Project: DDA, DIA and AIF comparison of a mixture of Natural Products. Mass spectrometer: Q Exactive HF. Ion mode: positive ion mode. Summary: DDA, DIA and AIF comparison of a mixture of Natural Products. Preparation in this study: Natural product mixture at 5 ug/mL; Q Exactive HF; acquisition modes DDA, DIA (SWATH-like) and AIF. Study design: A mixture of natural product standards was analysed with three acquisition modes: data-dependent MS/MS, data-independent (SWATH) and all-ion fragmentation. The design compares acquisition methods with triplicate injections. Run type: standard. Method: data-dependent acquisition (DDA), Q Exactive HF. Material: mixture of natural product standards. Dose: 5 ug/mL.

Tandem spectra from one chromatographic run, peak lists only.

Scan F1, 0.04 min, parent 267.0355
mass/charge    rel_int
-----------------------------
73.0475        100
91.0579        90
211.0275       6
227.0226       10
229.0016       39
247.0124       5
251.0049       9
252.9831       27
265.0197       24
267.0354       23

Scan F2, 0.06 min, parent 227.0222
mass/charge    rel_int
-----------------------------
69.0704        81
75.9055        56
156.1771       55
220.2563       100

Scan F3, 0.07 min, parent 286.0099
mass/charge    rel_int
-----------------------------
138.8255       14
269.9764       75
271.9775       94
286.0100       100

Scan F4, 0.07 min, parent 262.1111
mass/charge    rel_int
-----------------------------
73.0475        40
91.0579        53
219.7518       3
219.7740       11
221.0845       11
239.0951       100
239.1231       4

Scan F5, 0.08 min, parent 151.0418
mass/charge    rel_int
-----------------------------
67.0547        46
73.0474        55
75.0445        48
81.0702        55
93.0547        77
95.0860        81
100.9359       74
109.0648       60
123.0807       50
151.0415       100

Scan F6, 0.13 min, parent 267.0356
mass/charge    rel_int
-----------------------------
73.0475        100
91.0579        91
211.0275       6
225.0422       7
227.0225       11
229.0016       35
251.0048       8
252.9833       26
265.0198       22
267.0351       23

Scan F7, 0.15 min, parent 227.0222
mass/charge    rel_int
-----------------------------
69.0704        63
97.1017        52
220.2520       88
220.2730       100

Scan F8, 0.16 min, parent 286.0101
mass/charge    rel_int
-----------------------------
65.9664        12
79.9505        12
240.8524       12
269.9766       79
270.1686       15
270.9743       17
271.9784       85
286.0091       100

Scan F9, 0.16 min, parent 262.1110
mass/charge    rel_int
-----------------------------
73.0475        46
91.0579        60
116.0531       3
220.1588       3
221.0847       13
239.0951       100

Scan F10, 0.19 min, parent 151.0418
mass/charge    rel_int
-----------------------------
75.0443        38
81.0707        34
91.0582        34
93.0547        47
95.0864        50
100.9359       60
109.0650       38
109.1020       41
123.0810       38
151.0421       100

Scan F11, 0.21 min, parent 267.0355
mass/charge    rel_int
-----------------------------
73.0475        100
91.0579        91
225.0423       7
227.0224       11
229.0016       38
248.9883       7
251.0047       7
252.9835       29
265.0196       24
267.0352       21

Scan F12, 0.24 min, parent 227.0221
mass/charge    rel_int
-----------------------------
146.9758       40
154.9799       43
207.9888       55
220.2469       59
220.2682       100

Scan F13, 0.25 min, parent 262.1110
mass/charge    rel_int
-----------------------------
73.0474        42
87.0119        3
91.0579        46
116.0540       4
221.0847       6
239.0948       100

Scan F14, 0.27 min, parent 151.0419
mass/charge    rel_int
-----------------------------
69.0580        26
75.0443        30
81.0707        31
91.0579        27
93.0545        57
95.0860        63
100.9358       50
107.9956       20
123.0808       22
151.0418       100

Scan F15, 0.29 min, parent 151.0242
mass/charge    rel_int
-----------------------------
67.0547        27
81.0705        25
95.0857        32
100.0250       25
113.9648       26
116.9663       36
117.9663       60
128.0194       37
148.9767       36
151.0243       100

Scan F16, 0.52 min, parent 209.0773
mass/charge    rel_int
-----------------------------
140.0558       8
158.0664       51
162.9946       4
168.0511       6
176.0768       28
186.0613       100
203.9528       5
204.0721       21
209.0773       4

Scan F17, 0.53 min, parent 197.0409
mass/charge    rel_int
-----------------------------
57.0705        3
95.0862        3
103.0503       3
143.0309       4
151.0866       6
156.0143       10
174.0249       100
179.0304       4
192.0353       45
197.0410       79

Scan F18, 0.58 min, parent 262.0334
mass/charge    rel_int
-----------------------------
116.9721       24
117.9800       28
133.9747       38
138.9802       20
144.9905       32
145.9985       28
147.0061       33
156.9904       55
175.0012       100
176.9570       27

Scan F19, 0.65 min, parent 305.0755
mass/charge    rel_int
-----------------------------
132.9907       31
159.0064       97
175.0014       78
176.0330       43
177.0170       100
201.0163       31
218.0431       47
220.0228       38
229.0117       45
305.0754       33

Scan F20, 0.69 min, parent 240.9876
mass/charge    rel_int
-----------------------------
61.0113        15
63.0071        6
84.9603        100
102.9706       9
162.9737       38
178.9655       10
180.9621       25
180.9842       81
198.9946       8
204.0004       3

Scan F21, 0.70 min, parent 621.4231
mass/charge    rel_int
-----------------------------
57.0706        2
74.0971        100
147.1860       9
183.1625       53
185.1596       15
218.2611       8
226.8752       2

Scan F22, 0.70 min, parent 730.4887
mass/charge    rel_int
-----------------------------
69.9500        2
74.0971        100
147.1857       14
183.1625       89
185.1594       20
216.9260       3
216.9513       9
292.2276       5
303.3120       3
401.2946       3

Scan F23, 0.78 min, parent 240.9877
mass/charge    rel_int
-----------------------------
61.0114        8
63.0072        3
84.9603        100
102.9709       11
162.9738       42
178.9659       4
180.9622       14
180.9842       80
198.9948       11
203.9999       4

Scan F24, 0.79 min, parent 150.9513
mass/charge    rel_int
-----------------------------
61.0113        51
72.9379        11
73.0474        66
91.0579        100
105.9174       6
109.0152       7
120.9408       14
135.9277       8
138.9512       12
150.9513       14

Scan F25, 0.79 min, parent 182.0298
mass/charge    rel_int
-----------------------------
61.0112        8
79.0218        9
80.9455        6
116.9666       24
130.9823       41
136.0759       6
144.9974       12
156.9974       12
158.9777       13
159.0138       100

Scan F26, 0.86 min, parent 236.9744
mass/charge    rel_int
-----------------------------
55.9351        32
61.0113        42
176.9698       100
183.9121       17
194.9438       18
201.9226       13
203.9381       11
213.9226       36
222.1546       11
231.9346       9

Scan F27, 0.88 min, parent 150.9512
mass/charge    rel_int
-----------------------------
61.0113        69
72.9377        18
73.0474        71
90.9480        8
91.0579        100
120.9406       22
128.0196       13
135.9276       13
138.9511       16
150.9513       20

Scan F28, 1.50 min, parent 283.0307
mass/charge    rel_int
-----------------------------
69.8840        7
89.0598        22
133.0867       9
147.1226       7
224.2362       8
266.9977       10
268.9787       100

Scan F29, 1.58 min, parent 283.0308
mass/charge    rel_int
-----------------------------
51.5895        7
62.5109        7
75.3246        9
83.6681        8
89.0601        36
266.9980       13
268.9781       100

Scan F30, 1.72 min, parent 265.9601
mass/charge    rel_int
-----------------------------
131.9623       4
224.2405       6
224.9328       6
242.9440       100
260.9549       34
265.9592       14

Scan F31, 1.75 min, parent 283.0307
mass/charge    rel_int
-----------------------------
89.0604        44
103.0584       8
133.0854       11
224.2454       14
266.9976       14
268.9785       100

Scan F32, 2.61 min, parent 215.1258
mass/charge    rel_int
-----------------------------
72.9376        12
74.0968        18
90.9480        18
113.9634       11
118.9429       15
136.9535       11
159.9694       10
186.9892       9
205.0010       17
215.1255       100

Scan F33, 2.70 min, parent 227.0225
mass/charge    rel_int
-----------------------------
83.9061        21
86.0969        47
90.9774        35
97.0206        18
203.9376       31
210.9916       37
224.2601       36
227.0212       100

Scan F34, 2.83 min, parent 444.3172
mass/charge    rel_int
-----------------------------
74.0971        100
79.8892        6
89.9835        7
105.0468       6
110.1429       6
377.3600       6

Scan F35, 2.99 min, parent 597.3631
mass/charge    rel_int
-----------------------------
74.0971        100
95.0063        6
123.0044       6
303.3252       6
371.2301       13
415.0034       5
444.3190       13
532.3120       5
551.4626       6

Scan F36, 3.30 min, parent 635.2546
mass/charge    rel_int
-----------------------------
186.0499       54
212.0293       55
218.2310       12
218.2563       7
230.0399       100
303.3091       5
340.0671       5
340.1131       95
353.0627       5
486.4713       4

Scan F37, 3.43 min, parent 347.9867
mass/charge    rel_int
-----------------------------
68.0503        11
74.0971        7
114.0555       7
158.0271       100
160.0426       11
272.9198       8
290.9283       57
306.9600       13
308.9395       88
324.9713       9

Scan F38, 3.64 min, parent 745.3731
mass/charge    rel_int
-----------------------------
144.0809       29
212.1284       16
224.1282       2
355.2017       100

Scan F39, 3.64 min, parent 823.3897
mass/charge    rel_int
-----------------------------
124.8577       2
139.9249       3
144.0808       25
212.1280       17
232.0123       2
303.3159       5
303.3519       3
355.2020       100
375.1371       3
720.1140       3

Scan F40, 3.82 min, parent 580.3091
mass/charge    rel_int
-----------------------------
56.0465        4
77.9400        4
174.1117       4
216.1992       5
219.0113       17
241.0021       5
389.1908       15
407.2005       5
580.3093       100

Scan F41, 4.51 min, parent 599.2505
mass/charge    rel_int
-----------------------------
223.1390       5
261.1392       8
305.1303       6
332.1531       6
404.4098       4
406.1556       7
466.1750       13
540.1993       6
555.2245       21
599.2502       100

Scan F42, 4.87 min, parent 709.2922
mass/charge    rel_int
-----------------------------
62.9825        12
90.9772        99
212.0295       19
216.8575       12
244.0558       100
303.3353       3
332.1467       52
350.1561       2
354.1290       6
400.1362       4

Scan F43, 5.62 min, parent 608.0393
mass/charge    rel_int
-----------------------------
216.8420       5
216.8686       13
299.0007       11
310.9999       93
312.9790       37
326.9949       100
330.9898       77
354.9899       95
358.9846       7
396.0154       5

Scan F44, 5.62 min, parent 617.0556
mass/charge    rel_int
-----------------------------
133.0028       4
188.9616       3
307.0088       32
335.0046       11
337.0196       27
352.9654       6
353.0136       100
362.9979       35
381.0084       64
404.0234       6

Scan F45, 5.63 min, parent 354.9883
mass/charge    rel_int
-----------------------------
220.0369       10
220.0591       7
287.0009       7
299.0005       39
300.0029       12
310.9991       31
312.9793       51
313.9846       7
326.9954       100
330.9902       58

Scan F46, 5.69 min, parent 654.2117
mass/charge    rel_int
-----------------------------
220.1000       10
222.1148       9
248.0943       27
301.0158       100
302.0234       39
303.0317       17
329.0105       100
344.0211       27
346.0371       83
426.0645       14

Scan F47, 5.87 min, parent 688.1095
mass/charge    rel_int
-----------------------------
100.0762       100
154.0626       12
185.0598       34
199.0387       8
218.8364       8
229.0493       12
268.0024       9
283.0600       8
298.0837       8
303.3266       7

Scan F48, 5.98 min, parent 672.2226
mass/charge    rel_int
-----------------------------
207.9713       7
221.1055       7
248.0936       22
301.0160       78
302.0225       24
303.0311       11
329.0105       100
344.0215       16
346.0374       74
426.0629       16

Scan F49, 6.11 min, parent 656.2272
mass/charge    rel_int
-----------------------------
207.0683       41
222.1152       13
287.9825       18
291.1703       27
301.0139       14
303.0314       100
305.0107       34
348.0530       61
357.0422       15
385.0370       40

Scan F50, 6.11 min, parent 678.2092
mass/charge    rel_int
-----------------------------
138.0528       8
251.1366       5
326.9924       11
331.1626       8
348.1892       8
370.0350       100
374.1687       7
376.1841       12
635.1656       10
678.2101       11

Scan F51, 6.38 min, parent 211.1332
mass/charge    rel_int
-----------------------------
70.0658        9
71.0497        8
95.0858        9
111.0445       15
123.0807       100
125.0965       12
151.1115       15
153.0911       73
165.1273       10
211.1315       68

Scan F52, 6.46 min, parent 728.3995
mass/charge    rel_int
-----------------------------
90.0994        5
144.8785       5
303.3452       11
425.4692       7
700.3821       8
710.3871       13
728.3997       100

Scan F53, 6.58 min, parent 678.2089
mass/charge    rel_int
-----------------------------
138.0523       6
326.9928       10
348.1884       8
360.1526       8
370.0349       100
374.1681       6
376.1839       10
538.1113       7
635.1683       27
678.2108       13

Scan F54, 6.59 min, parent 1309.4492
mass/charge    rel_int
-----------------------------
181.1335       29
209.1287       25
291.1704       100
301.0347       88
303.0313       70
383.0392       71
385.0367       67
426.0810       29
636.2178       41
638.2163       39

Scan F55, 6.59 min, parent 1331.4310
mass/charge    rel_int
-----------------------------
303.3271       8
324.9965       8
368.0369       100
369.0395       10
370.0348       79
376.1830       16
633.1710       19
635.1687       24
676.2111       37
678.2061       35

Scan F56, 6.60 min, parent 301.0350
mass/charge    rel_int
-----------------------------
191.0732       23
205.0763       12
207.0907       8
220.1003       22
221.1077       22
222.1162       29
269.9910       10
286.0099       9
299.0184       42
301.0370       100

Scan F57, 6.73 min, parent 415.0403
mass/charge    rel_int
-----------------------------
89.9529        6
101.1075       5
350.9979       100
369.8305       6
392.0212       11

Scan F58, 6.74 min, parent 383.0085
mass/charge    rel_int
-----------------------------
60.0080        7
107.9031       6
224.2792       7
271.0338       7
313.9867       10
328.7854       7
341.9838       37
355.9617       46
359.9920       100

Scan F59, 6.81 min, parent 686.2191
mass/charge    rel_int
-----------------------------
62.9908        6
64.9813        6
141.1723       7
238.1103       14
257.9908       15
288.0007       7
299.0182       36
315.0138       10
317.0280       100
330.9028       6

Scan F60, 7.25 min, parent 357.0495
mass/charge    rel_int
-----------------------------
73.0474        62
91.0578        100
114.0737       6
186.0917       5
218.1072       9
303.3351       3
324.9863       9
342.9976       20

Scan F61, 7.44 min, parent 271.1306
mass/charge    rel_int
-----------------------------
204.2037       3
271.1294       100

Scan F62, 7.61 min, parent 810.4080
mass/charge    rel_int
-----------------------------
100.0760       9
168.1225       4
396.2266       7
424.0876       5
436.2542       4
543.2914       34
588.3119       17
610.2931       6
724.3976       11
742.4140       100

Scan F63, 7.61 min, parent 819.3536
mass/charge    rel_int
-----------------------------
100.0761       100
174.0216       8
314.0730       7
315.0789       83
316.0869       96
336.1015       43
344.0815       11
345.0906       9
428.1644       37
445.1662       12

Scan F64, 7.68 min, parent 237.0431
mass/charge    rel_int
-----------------------------
55.9351        25
74.9314        11
169.9336       6
183.9125       24
201.9230       18
203.9388       13
213.9226       57
214.0271       49
223.0323       100
231.9350       9

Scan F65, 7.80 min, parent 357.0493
mass/charge    rel_int
-----------------------------
65.0381        3
73.0474        61
91.0579        100
100.9775       3
114.0735       6
224.2828       3
285.0098       3
324.9863       10
342.9967       20

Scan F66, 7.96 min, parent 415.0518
mass/charge    rel_int
-----------------------------
73.0473        7
91.0576        12
98.0842        11
99.0923        9
303.3162       7
344.9762       11
415.0522       100

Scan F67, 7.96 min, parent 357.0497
mass/charge    rel_int
-----------------------------
73.0474        61
91.0579        100
95.0495        6
114.0732       9
324.9869       11
342.9969       22

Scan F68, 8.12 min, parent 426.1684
mass/charge    rel_int
-----------------------------
57.0706        7
74.0971        100
255.0417       52
320.0430       7
335.0697       7
353.0780       14

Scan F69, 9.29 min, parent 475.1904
mass/charge    rel_int
-----------------------------
61.9863        5
90.9545        6
218.7462       15
265.2693       6
303.3248       11
475.1911       100

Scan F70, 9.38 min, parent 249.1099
mass/charge    rel_int
-----------------------------
166.0651       5
180.0446       100
182.0598       9
193.0754       7
197.0708       36
212.0342       5
218.1463       14
221.0709       38
225.0663       36
249.1094       7

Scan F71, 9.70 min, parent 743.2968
mass/charge    rel_int
-----------------------------
74.0969        9
220.0997       56
264.0899       7
301.0160       63
303.3358       5
326.9955       17
343.0076       4
345.0061       100
363.0154       16
442.0583       14

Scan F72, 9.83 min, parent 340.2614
mass/charge    rel_int
-----------------------------
57.0706        12
74.0970        100
98.9846        44
155.0468       4

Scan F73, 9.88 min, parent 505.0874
mass/charge    rel_int
-----------------------------
73.0474        36
91.0578        63
114.0737       7
149.0446       14
167.0557       46
216.8394       10
216.8656       11
400.9862       21
402.9639       36
418.9951       100

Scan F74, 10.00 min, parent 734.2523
mass/charge    rel_int
-----------------------------
216.9490       10
216.9755       15
278.0447       9
279.0500       100
303.3183       7
312.3116       4
322.0691       14
391.4329       4
674.2850       11

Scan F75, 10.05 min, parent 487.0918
mass/charge    rel_int
-----------------------------
303.3280       7
408.2266       4
487.0923       100

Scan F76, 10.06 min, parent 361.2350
mass/charge    rel_int
-----------------------------
62.9823        3
249.1097       2
303.0649       7
315.1001       2
318.0890       13
329.0795       4
331.0603       4
333.1119       33
346.0833       7
361.2347       100

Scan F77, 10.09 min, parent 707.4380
mass/charge    rel_int
-----------------------------
303.3262       10
318.8617       5
461.2890       60
493.3153       41
675.4048       22
707.4297       100

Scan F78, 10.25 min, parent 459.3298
mass/charge    rel_int
-----------------------------
81.0030        4
89.9192        4
219.1700       14
459.3292       100

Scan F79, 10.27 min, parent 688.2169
mass/charge    rel_int
-----------------------------
57.0707        11
64.9535        2
74.0971        100
170.8893       3
218.0478       13
248.8438       3

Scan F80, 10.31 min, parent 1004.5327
mass/charge    rel_int
-----------------------------
174.0505       13
209.0420       12
213.0375       12
214.0453       14
345.2036       11
397.2353       25
409.2350       25
429.2617       20
636.3127       21
936.5450       100

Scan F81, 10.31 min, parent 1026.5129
mass/charge    rel_int
-----------------------------
172.0347       7
174.0502       16
202.0451       15
213.0373       12
214.0449       14
397.2350       100
419.2164       19
429.2613       33
451.2419       11
636.3118       22

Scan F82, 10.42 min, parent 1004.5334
mass/charge    rel_int
-----------------------------
174.0497       18
213.0375       18
214.0448       17
345.2034       10
397.2353       31
409.2339       22
419.2156       9
429.2608       32
636.3140       25
936.5446       100

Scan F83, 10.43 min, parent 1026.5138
mass/charge    rel_int
-----------------------------
174.0497       17
202.0458       18
213.0374       13
214.0450       19
397.2347       100
419.2173       21
429.2616       36
451.2423       10
596.3165       8
636.3099       19

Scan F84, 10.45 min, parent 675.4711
mass/charge    rel_int
-----------------------------
69.0336        4
75.0507        5
303.3261       11
313.1989       6
326.2096       19
327.2175       4
340.2229       9
345.1892       5
368.2543       8
675.4731       100

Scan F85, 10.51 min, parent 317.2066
mass/charge    rel_int
-----------------------------
62.9824        91
95.0483        4
104.9926       9
143.0853       5
303.3392       19
317.2078       100

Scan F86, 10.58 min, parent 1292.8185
mass/charge    rel_int
-----------------------------
136.0880       5
217.2491       7
646.4225       4
832.5562       4
1084.7455      13
1112.7418      24
1134.7235      37
1196.8235      6
1206.8262      7
1224.8323      100

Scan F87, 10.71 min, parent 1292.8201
mass/charge    rel_int
-----------------------------
136.0877       5
575.3897       3
646.4299       4
886.6037       3
1084.7444      11
1112.7433      23
1134.7256      39
1196.8439      5
1206.8112      6
1224.8315      100

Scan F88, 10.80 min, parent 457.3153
mass/charge    rel_int
-----------------------------
74.0972        100
93.0194        45
184.8887       90
451.3452       45

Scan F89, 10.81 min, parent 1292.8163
mass/charge    rel_int
-----------------------------
136.0876       4
575.3870       3
646.4193       4
832.5579       4
1084.7449      13
1112.7405      29
1134.7240      40
1196.8247      5
1206.8300      6
1224.8308      100

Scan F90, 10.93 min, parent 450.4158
mass/charge    rel_int
-----------------------------
57.0706        10
74.0971        100
217.0403       14
303.3274       4

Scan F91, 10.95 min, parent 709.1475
mass/charge    rel_int
-----------------------------
444.2803       9
461.2889       6
462.2892       9
463.2968       7
485.3152       6
659.4023       9
676.4148       21
677.4146       92
691.4308       5
709.1490       100

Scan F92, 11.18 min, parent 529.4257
mass/charge    rel_int
-----------------------------
57.0706        10
74.0970        100
130.8844       4
195.8859       3
217.9328       14
303.3230       6

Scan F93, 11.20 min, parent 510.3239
mass/charge    rel_int
-----------------------------
57.0705        12
74.0970        100
103.9880       4
248.1127       5
303.3167       11
303.3505       5
429.9631       4

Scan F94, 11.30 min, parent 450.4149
mass/charge    rel_int
-----------------------------
57.0707        11
71.0860        3
74.0971        100
203.9037       3
262.1253       5
303.3252       13

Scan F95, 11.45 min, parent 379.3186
mass/charge    rel_int
-----------------------------
76.9409        5
155.0250       5
290.2859       5
303.3189       12
379.3178       100

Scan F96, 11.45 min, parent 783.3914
mass/charge    rel_int
-----------------------------
187.0347       3
218.0492       5
218.0735       6
495.2693       13
513.2819       18
535.2594       19
697.3853       9
715.3997       100
719.3698       4
737.3818       56

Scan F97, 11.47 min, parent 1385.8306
mass/charge    rel_int
-----------------------------
443.2769       2
461.2872       12
479.2977       10
501.3185       5
581.3809       4
599.3920       3
657.3972       4
675.4075       42
693.4177       100

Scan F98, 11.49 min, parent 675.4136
mass/charge    rel_int
-----------------------------
75.0436        4
197.0787       3
303.1921       2
443.2771       19
461.2872       22
483.3086       9
581.3821       6
599.3866       2
657.3983       9
675.4075       100

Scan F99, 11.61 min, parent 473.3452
mass/charge    rel_int
-----------------------------
57.9187        5
64.9782        13
74.0968        17
132.9873       10
231.0212       6
473.3464       100

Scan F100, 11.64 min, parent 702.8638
mass/charge    rel_int
-----------------------------
74.0971        3
89.0600        4
90.9771        67
158.9641       60
226.9261       4
226.9515       100
294.9405       4
328.1689       2
362.9257       5

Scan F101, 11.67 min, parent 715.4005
mass/charge    rel_int
-----------------------------
64.9781        6
74.0970        7
109.0738       5
120.0556       5
305.7573       5
479.2971       6
508.1094       6
536.8092       6
697.3862       10
715.3986       100

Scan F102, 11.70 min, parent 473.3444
mass/charge    rel_int
-----------------------------
64.9780        17
67.0517        6
74.0970        17
90.9769        6
206.7967       5
473.3452       100

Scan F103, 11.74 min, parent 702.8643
mass/charge    rel_int
-----------------------------
89.0602        2
90.9772        63
125.0957       3
158.9641       59
226.9516       100
294.9399       2
362.9263       6

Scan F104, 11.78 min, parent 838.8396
mass/charge    rel_int
-----------------------------
90.9772        46
158.9642       48
226.9515       100
294.3118       2
294.9378       5
303.3065       6
303.3491       5
362.9265       14
430.9135       5
548.8129       2

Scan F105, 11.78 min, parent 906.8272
mass/charge    rel_int
-----------------------------
89.9033        2
90.9771        46
158.9642       50
206.0900       2
226.9517       100
294.9412       5
362.9267       20
430.9145       9

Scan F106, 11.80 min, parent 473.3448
mass/charge    rel_int
-----------------------------
64.9782        13
74.0970        14
155.1689       5
163.1509       6
185.0615       6
200.9512       6
255.1006       7
354.9052       6
473.3453       100

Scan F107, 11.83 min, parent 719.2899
mass/charge    rel_int
-----------------------------
295.0457       19
296.0520       33
417.1178       18
446.1199       15
573.2314       46
574.2415       100
633.2478       14
659.2668       48
660.2778       81
719.2875       49

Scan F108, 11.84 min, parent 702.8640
mass/charge    rel_int
-----------------------------
90.9772        69
158.9642       62
226.9517       100
294.9391       3
362.9253       5

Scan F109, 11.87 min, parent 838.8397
mass/charge    rel_int
-----------------------------
90.9772        50
158.9643       51
226.9516       100
294.9391       6
303.3356       5
362.9266       19
430.9130       4

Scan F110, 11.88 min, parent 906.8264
mass/charge    rel_int
-----------------------------
90.9772        45
158.9642       51
226.9516       100
294.9382       7
303.3278       5
362.9263       24
430.9131       7
461.6757       2

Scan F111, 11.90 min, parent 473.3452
mass/charge    rel_int
-----------------------------
64.9781        10
70.9007        4
74.0972        8
132.9874       9
303.3245       7
366.2320       5
421.0255       5
473.3467       100

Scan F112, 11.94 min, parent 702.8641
mass/charge    rel_int
-----------------------------
90.9771        67
158.9641       63
226.9515       100
362.9280       5

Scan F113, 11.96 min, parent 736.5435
mass/charge    rel_int
-----------------------------
57.0707        15
74.0971        100
90.9771        8
173.8495       4
303.3281       11
383.1396       6
439.1991       5
495.2654       12
551.3281       5
607.3754       4

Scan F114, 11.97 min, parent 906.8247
mass/charge    rel_int
-----------------------------
90.9772        41
158.9643       45
217.9880       3
218.0135       6
226.9517       100
294.9403       5
303.3236       3
362.9261       24
430.9139       9

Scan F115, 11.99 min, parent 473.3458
mass/charge    rel_int
-----------------------------
64.9780        13
74.0968        8
132.9873       6
145.9461       5
160.1449       5
303.3239       7
473.3451       100

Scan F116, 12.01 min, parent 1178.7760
mass/charge    rel_int
-----------------------------
90.9772        24
158.9643       38
226.9516       100
294.9377       4
356.0803       3
362.9251       29
379.0688       3
430.9138       34
498.9024       7
566.8885       3

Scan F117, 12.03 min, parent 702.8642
mass/charge    rel_int
-----------------------------
90.9772        70
158.9642       63
226.9517       100
294.9394       3
362.9265       6

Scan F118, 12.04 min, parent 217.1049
mass/charge    rel_int
-----------------------------
62.9825        14
80.9485        39
90.9769        11
164.1564       3
217.1045       100
